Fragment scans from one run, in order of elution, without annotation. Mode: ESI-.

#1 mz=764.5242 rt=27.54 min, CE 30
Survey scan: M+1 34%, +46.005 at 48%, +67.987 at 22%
79.9250 0.293
281.2476 0.314
289.9734 0.295
303.2338 1.000
460.0541 0.325
592.9903 0.298

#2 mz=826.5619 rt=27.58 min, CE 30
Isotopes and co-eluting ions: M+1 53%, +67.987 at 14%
255.2340 0.751
303.2338 1.000
387.7319 0.463
439.7831 0.490
775.8435 0.584

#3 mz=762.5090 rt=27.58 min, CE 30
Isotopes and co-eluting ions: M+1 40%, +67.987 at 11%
63.9031 0.543
93.1036 0.717
135.8947 0.641
140.9454 0.636
148.0856 0.649
255.2324 1.000
706.3840 0.780

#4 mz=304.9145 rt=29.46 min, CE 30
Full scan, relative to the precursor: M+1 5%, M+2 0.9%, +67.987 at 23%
118.9662 0.024
146.9610 0.665
174.9560 1.000
248.9269 0.033
304.9159 0.029

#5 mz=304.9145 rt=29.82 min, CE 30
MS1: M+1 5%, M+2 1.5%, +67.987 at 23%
52.4127 0.021
52.5634 0.025
60.5345 0.030
62.2217 0.026
64.1434 0.023
64.8678 0.026
71.8158 0.029
77.4060 0.024
91.4912 0.026
135.5574 0.026
143.6312 0.026
146.9612 0.690
153.4659 0.026
155.0015 0.030
155.6475 0.032
174.9558 1.000

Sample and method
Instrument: Thermo Q Exactive Orbitrap
Run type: pooled QC
Method: negative mode
Sample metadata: material: Heart; treatment: Control Diet; sample source: Heart
Project: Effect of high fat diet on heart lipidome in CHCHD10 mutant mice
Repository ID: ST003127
